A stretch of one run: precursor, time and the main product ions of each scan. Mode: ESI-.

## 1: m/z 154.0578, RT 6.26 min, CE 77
47.9995 <100> 154.0579 <5>

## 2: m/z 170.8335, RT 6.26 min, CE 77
66.9246 <2> 89.0249 <2> 158.0747 <2> 170.8337 <100>

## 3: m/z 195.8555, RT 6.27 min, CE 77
61.9885 <100>

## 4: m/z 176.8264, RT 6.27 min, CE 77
56.0006 <22> 78.9190 <45> 138.9885 <25> 176.8255 <100>

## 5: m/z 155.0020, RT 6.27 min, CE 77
47.9995 <44> 48.9990 <100> 49.9955 <29> 94.9250 <22> 142.8595 <24>

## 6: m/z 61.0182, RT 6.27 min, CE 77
61.0182 <100>

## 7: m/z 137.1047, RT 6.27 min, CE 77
49.9617 <1> 137.1048 <100>

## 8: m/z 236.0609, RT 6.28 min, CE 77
54.5874 <7> 54.6761 <6> 59.0139 <100> 61.1429 <6> 73.8539 <6> 99.5235 <8>
107.2988 <7> 154.0579 <62> 183.6711 <7> 193.2030 <7>

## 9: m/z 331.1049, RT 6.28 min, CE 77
80.0064 <13> 154.0578 <100> 203.1430 <13> 208.1623 <12> 310.0543 <14>

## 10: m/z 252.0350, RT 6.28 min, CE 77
52.1045 <65> 59.0047 <60> 126.2380 <59> 152.4515 <64> 154.0582 <100>

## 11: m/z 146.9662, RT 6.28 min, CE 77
61.9885 <100>

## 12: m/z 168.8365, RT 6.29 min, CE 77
53.0330 <2> 56.9735 <2> 60.0532 <2> 62.0934 <2> 69.0433 <3> 86.8828 <2>
134.1594 <2> 168.8365 <100>

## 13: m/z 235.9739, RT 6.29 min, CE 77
51.6888 <8> 53.2506 <6> 59.0139 <100> 154.0580 <45>

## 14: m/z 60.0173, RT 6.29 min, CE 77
60.0173 <100>

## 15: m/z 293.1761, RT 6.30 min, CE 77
192.1178 <5> 220.1465 <50> 221.1549 <100> 236.1061 <52>

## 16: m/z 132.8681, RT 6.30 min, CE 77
44.3808 <2> 44.5990 <2> 63.3187 <2> 65.8129 <2> 71.6072 <2> 132.8681 <100>

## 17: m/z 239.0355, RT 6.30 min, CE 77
51.2326 <4> 61.9885 <100> 90.0594 <4> 91.3702 <4> 95.4497 <5> 104.3243 <4>
172.0830 <6>

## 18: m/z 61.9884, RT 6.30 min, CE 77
45.9935 <6> 61.9885 <100>

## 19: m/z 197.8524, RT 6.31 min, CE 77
45.9936 <4> 61.9885 <100>

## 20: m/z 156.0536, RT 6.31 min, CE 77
44.0263 <4> 47.9996 <9> 49.9953 <100> 105.0500 <5>

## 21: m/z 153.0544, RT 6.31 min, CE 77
46.9962 <16> 47.9995 <100> 134.9525 <5> 153.0551 <4>

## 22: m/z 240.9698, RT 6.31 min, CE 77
54.8166 <7> 59.0139 <100> 111.5078 <8> 131.9079 <8>

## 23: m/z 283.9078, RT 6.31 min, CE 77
56.1065 <41> 80.7825 <43> 120.7607 <39> 125.2983 <41> 134.7454 <38> 194.5503 <39>
247.9306 <100>

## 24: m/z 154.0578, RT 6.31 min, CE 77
47.9995 <100> 154.0579 <5>

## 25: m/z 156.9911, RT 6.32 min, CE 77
43.4230 <6> 43.5389 <6> 44.6995 <6> 53.5020 <5> 59.0139 <100> 59.6462 <5>
114.1676 <6> 123.0000 <6> 155.2368 <5>

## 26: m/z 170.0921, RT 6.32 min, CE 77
43.2960 <14> 51.7022 <14> 56.3224 <13> 72.0096 <41> 77.7644 <16> 89.1300 <16>
98.7667 <14> 153.0652 <100> 170.0925 <41>

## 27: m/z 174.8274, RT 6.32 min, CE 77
45.4700 <5> 51.4309 <5> 54.5781 <4> 89.2973 <5> 126.0903 <5> 137.6488 <4>
174.8286 <100>

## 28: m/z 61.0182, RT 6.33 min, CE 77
61.0182 <100>

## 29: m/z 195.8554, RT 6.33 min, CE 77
61.9885 <100>

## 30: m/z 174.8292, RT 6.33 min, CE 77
65.9252 <6> 68.2312 <5> 111.6786 <5> 141.5811 <5> 174.8288 <100>

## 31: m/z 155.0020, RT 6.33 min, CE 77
41.4466 <48> 46.0992 <48> 48.9990 <100> 53.6116 <49> 56.5698 <42> 57.5894 <45>
83.3528 <46> 92.7892 <44> 93.5120 <49>

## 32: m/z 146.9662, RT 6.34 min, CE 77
61.9885 <100>

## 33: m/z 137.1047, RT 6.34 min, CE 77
57.2632 <2> 66.4451 <1> 94.2641 <2> 126.6287 <2> 137.1048 <100>

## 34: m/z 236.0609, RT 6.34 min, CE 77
59.0140 <100> 154.0576 <53> 179.8412 <6>

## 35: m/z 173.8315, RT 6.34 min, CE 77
44.4729 <41> 61.9887 <100> 62.5844 <42> 151.9475 <40> 173.8318 <98>

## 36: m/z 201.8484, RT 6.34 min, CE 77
59.0140 <100> 60.0176 <11> 61.9885 <97> 174.1552 <7>

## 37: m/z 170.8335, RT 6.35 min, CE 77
82.1080 <1> 89.0245 <2> 170.8336 <100>

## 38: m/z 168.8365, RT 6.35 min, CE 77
41.7691 <2> 55.1096 <3> 56.3042 <2> 97.0299 <3> 100.5093 <2> 111.5967 <2>
124.9958 <2> 126.8222 <2> 168.8365 <100>

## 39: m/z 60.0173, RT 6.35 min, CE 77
60.0173 <100>

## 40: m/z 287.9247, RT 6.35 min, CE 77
56.2050 <19> 58.4612 <19> 66.8192 <22> 78.2384 <18> 138.5237 <19> 154.0578 <48>
217.7692 <20> 251.9498 <100>

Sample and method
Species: Escherichia coli
Acquired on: Thermo Orbitrap Exploris 240
Strain: clinical isolate
Dose: 4x MIC
Material: bacterial cell pellet
Time: 4 h
Study: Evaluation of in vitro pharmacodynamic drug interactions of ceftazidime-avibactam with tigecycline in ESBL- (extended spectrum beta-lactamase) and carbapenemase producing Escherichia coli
